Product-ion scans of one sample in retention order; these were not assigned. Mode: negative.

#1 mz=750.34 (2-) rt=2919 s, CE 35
- intense (over 30%): 1158.58 732.26 684.34
- moderate (10 to 30%): 732.97 675.43 627.33 578.87 563.92 324.18
- faint (up to 10%): 1159.71 723.62 666.80

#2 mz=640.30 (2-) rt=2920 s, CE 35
- intense (over 30%): 617.46

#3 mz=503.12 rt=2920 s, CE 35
- intense (over 30%): 458.20 457.22 254.16 253.06

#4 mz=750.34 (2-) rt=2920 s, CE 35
- intense (over 30%): 1159.59 1158.58 732.60 684.58 675.58
- moderate (10 to 30%): 733.40 627.48 579.01 564.09 324.13

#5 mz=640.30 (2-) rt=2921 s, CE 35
- intense (over 30%): 617.41

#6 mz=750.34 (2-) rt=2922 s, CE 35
- intense (over 30%): 1158.57 732.47
- moderate (10 to 30%): 684.41 675.43 578.88 563.86
- faint (up to 10%): 1159.62 723.68 627.31 612.39 324.09

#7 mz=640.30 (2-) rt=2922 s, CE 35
- intense (over 30%): 617.43

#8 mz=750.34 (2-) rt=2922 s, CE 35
- intense (over 30%): 1159.63 1158.58 732.56 684.55 675.65
- moderate (10 to 30%): 579.08 563.84 324.14
- faint (up to 10%): 733.51 627.90 627.29 612.52 564.52

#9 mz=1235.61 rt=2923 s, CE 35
- intense (over 30%): 1217.57 1173.63 1027.53 909.49 865.66 751.55
- moderate (10 to 30%): 1216.70 1203.96 1089.43 1011.44 891.47 819.58 589.53
- faint (up to 10%): 1185.11 1176.23 1045.64 927.44 883.38 847.76 733.53 732.72 721.53

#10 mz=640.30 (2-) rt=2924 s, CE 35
- intense (over 30%): 617.38

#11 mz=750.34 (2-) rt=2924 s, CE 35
- intense (over 30%): 1158.61 732.52
- moderate (10 to 30%): 1159.73 684.37 675.58 627.35 578.88 563.91
- faint (up to 10%): 660.41 324.18

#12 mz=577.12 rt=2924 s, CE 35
- intense (over 30%): 517.10 408.96
- moderate (10 to 30%): 383.03 193.05
- faint (up to 10%): 567.65 553.45 519.14 518.34 401.15 368.34 365.06 323.10 279.04 261.21 235.10 166.95

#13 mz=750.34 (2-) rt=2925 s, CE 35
- intense (over 30%): 1159.58 1158.56 732.55 684.55 675.60
- moderate (10 to 30%): 627.34 579.01 564.18 324.22
- faint (up to 10%): 733.47 676.65 661.01 627.97 612.68

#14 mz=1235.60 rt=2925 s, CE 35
- intense (over 30%): 1217.60 1173.57 1027.54 909.58 865.48
- moderate (10 to 30%): 1198.36 1089.73 1011.69 891.25 883.54 819.71 751.54
- faint (up to 10%): 1216.65 1214.55 1204.82 1160.98 993.51 927.62 847.65 833.59 767.36 703.16

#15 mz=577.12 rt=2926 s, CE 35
- intense (over 30%): 517.03 408.95 192.99
- moderate (10 to 30%): 383.02 235.11
- faint (up to 10%): 567.73 559.30 553.29 518.36 473.06 401.06 341.00 323.07 279.06 261.15 207.19 167.03

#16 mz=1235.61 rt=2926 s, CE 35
- intense (over 30%): 1217.53 1173.48 1027.52 909.64 865.52 751.51
- moderate (10 to 30%): 1216.78 1089.67 1045.53 1011.44 891.50 819.67
- faint (up to 10%): 1213.48 1199.54 1191.84 1189.05 1145.12 1103.66 1071.52 1009.60 847.42 589.57

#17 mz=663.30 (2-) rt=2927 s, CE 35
- intense (over 30%): 1236.56 644.89 641.64 640.36 639.57
- moderate (10 to 30%): 1235.61 645.59 633.26 631.90 630.77 619.44 617.19 609.95 605.37
- faint (up to 10%): 1237.54 604.17 601.65 574.20 561.94 531.01 528.57 291.32

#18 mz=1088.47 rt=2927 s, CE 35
- intense (over 30%): 1070.43
- moderate (10 to 30%): 829.43
- faint (up to 10%): 749.39

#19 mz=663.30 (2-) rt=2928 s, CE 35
- intense (over 30%): 640.21
- moderate (10 to 30%): 646.35 645.51 619.11 605.36 577.55
- faint (up to 10%): 1237.50 1119.61 937.08 654.17 641.81 641.03 631.34 626.30 620.22 604.41 602.21 601.55 600.32 595.26 497.27

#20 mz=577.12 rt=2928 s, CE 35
- intense (over 30%): 517.00 408.98 383.08 193.07
- moderate (10 to 30%): 279.01 235.19
- faint (up to 10%): 518.58 472.92 401.17 365.00 341.16 323.11 261.10 214.95 207.15 167.07

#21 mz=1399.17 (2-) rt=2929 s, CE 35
- intense (over 30%): 1382.10 1381.39 1377.12 1368.27 1359.29
- moderate (10 to 30%): 1377.78 1373.10 1372.38 1333.32 1324.61 1324.00 1231.65 1209.65 512.41
- faint (up to 10%): 1382.73 1364.12 1351.16 1346.23 1342.02 1222.77 1200.71 1120.47

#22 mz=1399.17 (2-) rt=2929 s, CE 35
- intense (over 30%): 1382.17 1381.52 1377.68 1372.98 1368.75 1232.17 512.34
- moderate (10 to 30%): 1373.88 1360.07 1359.45 1351.08 1333.25 1324.57 1302.84 1210.01
- faint (up to 10%): 1382.90 1342.65 1333.99 1241.17 1223.45 1120.63 513.50

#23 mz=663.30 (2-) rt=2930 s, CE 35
- intense (over 30%): 1236.57 653.84 641.69 640.49 639.74 631.75 603.32
- moderate (10 to 30%): 1237.62 1221.25 647.61 645.42 644.73 609.76 560.54 557.60 533.56 532.35 509.35 494.88 462.14 450.83 318.82

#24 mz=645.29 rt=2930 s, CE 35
- intense (over 30%): 465.33 329.29
- moderate (10 to 30%): 241.12
- faint (up to 10%): 483.20 229.19

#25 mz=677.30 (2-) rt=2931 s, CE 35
- intense (over 30%): 654.34

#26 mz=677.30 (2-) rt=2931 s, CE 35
- intense (over 30%): 654.34

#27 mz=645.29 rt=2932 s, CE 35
- intense (over 30%): 465.32 329.27
- moderate (10 to 30%): 241.10
- faint (up to 10%): 483.35 229.13

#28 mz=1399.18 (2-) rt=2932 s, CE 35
- intense (over 30%): 1381.40 1377.40 1372.72 1368.36
- moderate (10 to 30%): 1382.17 1359.24 1333.32 1324.12 1231.76 1209.66 512.40 494.44
- faint (up to 10%): 1994.80 1373.49 1371.87 1369.30 1360.14 1350.33 1342.12 1324.88 1071.54 785.46

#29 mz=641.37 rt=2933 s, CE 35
- intense (over 30%): 617.75 340.26
- moderate (10 to 30%): 584.53 510.29 317.20
- faint (up to 10%): 618.47 487.38

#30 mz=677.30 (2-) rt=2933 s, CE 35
- intense (over 30%): 654.32

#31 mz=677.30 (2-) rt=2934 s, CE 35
- intense (over 30%): 654.35

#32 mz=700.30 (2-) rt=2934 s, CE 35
- intense (over 30%): 1310.66 1309.76
- moderate (10 to 30%): 1311.70 682.38 664.51 663.23 655.37 654.54 526.48
- faint (up to 10%): 597.86

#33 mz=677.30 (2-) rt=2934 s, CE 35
- intense (over 30%): 654.68

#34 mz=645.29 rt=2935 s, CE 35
- intense (over 30%): 465.29 329.28
- moderate (10 to 30%): 241.08
- faint (up to 10%): 483.41

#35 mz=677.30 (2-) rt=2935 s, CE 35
- intense (over 30%): 654.35

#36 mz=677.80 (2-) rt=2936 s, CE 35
- intense (over 30%): 654.34

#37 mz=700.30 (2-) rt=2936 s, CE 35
- intense (over 30%): 1310.56 1309.56
- moderate (10 to 30%): 1311.62 682.37 663.36 654.61 526.50
- faint (up to 10%): 681.56 676.57 664.35 655.48 504.66

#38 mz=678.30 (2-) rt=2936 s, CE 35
- intense (over 30%): 654.55

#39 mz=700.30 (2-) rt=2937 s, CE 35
- intense (over 30%): 1311.62 682.36 526.42
- moderate (10 to 30%): 1312.57 1310.78 664.30 655.46
- faint (up to 10%): 1309.47 950.67 881.61 678.90 677.70 669.51 657.48 568.26 504.35 416.40 389.29 357.30

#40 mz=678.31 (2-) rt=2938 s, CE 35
- intense (over 30%): 654.66

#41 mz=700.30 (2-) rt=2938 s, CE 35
- intense (over 30%): 1311.86 1311.17 682.38 655.39
- moderate (10 to 30%): 1312.60 1256.70 683.25 670.29 664.56 659.27 656.03 652.34 603.89 526.36 504.19
- faint (up to 10%): 678.48 676.92 653.39 640.36 639.40 626.98 329.39

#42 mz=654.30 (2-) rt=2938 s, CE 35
- intense (over 30%): 633.46 624.48 552.39
- moderate (10 to 30%): 1105.58 973.56
- faint (up to 10%): 1249.60 1087.51

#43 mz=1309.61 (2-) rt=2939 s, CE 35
- intense (over 30%): 1291.60 1267.55 1205.51 1147.55 1043.62 967.55 949.33 835.57
- moderate (10 to 30%): 1249.44 1187.57 1025.74 925.47 881.43 877.49 749.45 673.47 587.53 541.53
- faint (up to 10%): 1061.36 985.62 899.50 605.60

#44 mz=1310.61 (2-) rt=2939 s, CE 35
- intense (over 30%): 1292.70 1291.51 1268.60 1206.57 1205.48 1147.52 1043.52 968.61 967.49 949.43 925.53 877.48
- moderate (10 to 30%): 1267.60 1250.60 1249.49 1187.51 1148.67 1025.60 881.54 835.51 673.58 587.56

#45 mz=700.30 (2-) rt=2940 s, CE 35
- intense (over 30%): 1311.62 682.40
- moderate (10 to 30%): 1312.47 683.12 664.37 655.31 526.33
- faint (up to 10%): 1364.62 1310.68 1309.59 1294.89 1059.69 686.19 670.88 656.46 641.32 639.17 629.40 417.17 229.38

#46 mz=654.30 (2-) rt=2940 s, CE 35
- intense (over 30%): 633.43 624.44 552.40
- moderate (10 to 30%): 1105.53
- faint (up to 10%): 1249.58 973.62

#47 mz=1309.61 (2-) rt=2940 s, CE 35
- intense (over 30%): 1291.52 1267.61 1205.49 1147.63 1043.62 967.53 949.50
- moderate (10 to 30%): 1984.94 1249.66 1247.38 1187.50 1025.54 925.62 907.44 881.55 877.46 835.53 791.48 763.38 673.50 587.30
- faint (up to 10%): 541.26

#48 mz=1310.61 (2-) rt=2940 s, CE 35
- intense (over 30%): 1292.50 1291.45 1268.56 1267.69 1249.40 1206.59 1205.55 1148.55 1147.63 1044.55 1043.46 968.48 967.47 950.54 949.38 925.50 835.60 791.44
- moderate (10 to 30%): 877.42 749.46 673.52 587.61

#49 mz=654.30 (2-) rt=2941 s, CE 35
- intense (over 30%): 633.54 624.60 552.58
- faint (up to 10%): 1105.58 973.56

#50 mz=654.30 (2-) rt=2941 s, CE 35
- intense (over 30%): 633.57 624.49 552.46
- moderate (10 to 30%): 973.55
- faint (up to 10%): 1249.54 1105.53 1087.65 585.51

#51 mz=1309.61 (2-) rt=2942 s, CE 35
- intense (over 30%): 1291.50 1267.51 1205.58 1147.66 1043.51 967.53 949.50
- moderate (10 to 30%): 1249.52 1187.43 1025.61 925.61 881.45 877.42 835.52 763.55 673.52 605.58 587.54
- faint (up to 10%): 907.38 749.55 719.53 541.56

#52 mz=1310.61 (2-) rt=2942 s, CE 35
- intense (over 30%): 1292.66 1291.52 1267.57 1206.62 1205.55 1147.53 1043.51 967.56 949.45
- moderate (10 to 30%): 1268.59 1187.47 1148.68 1044.43 1025.57 968.59 950.48 925.46 881.53 877.58 835.39 791.57 673.43

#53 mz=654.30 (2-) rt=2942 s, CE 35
- intense (over 30%): 633.56 624.55 552.52
- faint (up to 10%): 1249.65 1105.56 973.56 634.45 585.58

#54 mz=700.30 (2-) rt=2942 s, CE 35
- intense (over 30%): 1312.73 1311.82 1311.01 682.60 670.83 664.49 655.75 526.37
- moderate (10 to 30%): 1367.49 1364.56 1065.21 683.36 660.81 657.04 647.51 582.86 537.91 527.45 507.46 459.56
- faint (up to 10%): 665.34 568.05

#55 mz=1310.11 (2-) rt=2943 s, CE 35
- intense (over 30%): 1291.50 1205.53 1147.69 1043.47 967.58 949.39 877.53 835.53
- moderate (10 to 30%): 1268.66 1267.61 1249.74 1206.50 1187.36 1129.52 1025.61 925.47 881.46 791.55 763.63 749.46 587.66
- faint (up to 10%): 719.49

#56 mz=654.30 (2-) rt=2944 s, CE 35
- intense (over 30%): 633.54 624.52 552.52
- faint (up to 10%): 1249.53 1105.55 974.56 973.57 634.46

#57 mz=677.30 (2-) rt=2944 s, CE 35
- intense (over 30%): 655.35

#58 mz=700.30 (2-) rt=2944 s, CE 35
- intense (over 30%): 1312.53 1311.58 655.33
- moderate (10 to 30%): 691.36 683.89 683.19 682.40 678.70 670.68 664.75 664.14 656.19 641.74 633.42 619.64 527.58 526.33
- faint (up to 10%): 1181.91 657.62 620.66 569.94 467.52

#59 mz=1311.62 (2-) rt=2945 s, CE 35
- intense (over 30%): 1293.65 1292.62 1207.54 1206.53 1148.59 1044.58 968.49 967.43 950.42 949.63
- moderate (10 to 30%): 1291.52 1268.60 1250.48 1205.50 1043.72 969.52 926.55 925.65 882.47 878.49 836.46 835.49

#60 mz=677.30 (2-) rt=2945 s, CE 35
- intense (over 30%): 655.37
- faint (up to 10%): 660.60 654.53

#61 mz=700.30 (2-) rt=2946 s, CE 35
- intense (over 30%): 1312.57 1311.73 683.53 682.51 665.48 526.30
- moderate (10 to 30%): 1054.49 691.30 687.64 678.85 671.13 670.10 666.63 663.92 657.30 655.57 642.02 630.36 628.02 613.72 511.24 473.24

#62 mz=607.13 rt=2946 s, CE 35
- intense (over 30%): 547.03 412.98 408.96 193.07
- moderate (10 to 30%): 309.02 265.15 261.11 197.06
- faint (up to 10%): 554.45 526.40 502.80 431.10 371.10 369.07 365.06 353.20 349.09 237.17 217.20 214.97 182.11

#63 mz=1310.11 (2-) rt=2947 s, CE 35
- intense (over 30%): 1291.53 1205.45 1147.53 1043.51 967.63 949.43 881.45
- moderate (10 to 30%): 1980.70 1267.72 1249.60 1187.55 925.60 877.45 835.62 791.33 767.57 763.45 749.52 673.46 605.47 587.50
- faint (up to 10%): 1061.57

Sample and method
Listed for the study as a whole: food metagenome, blank sample
Mass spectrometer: LTQ-FT (Thermo Fisher Scientific)
This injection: organism: food metagenome; food: Pork hum
Project: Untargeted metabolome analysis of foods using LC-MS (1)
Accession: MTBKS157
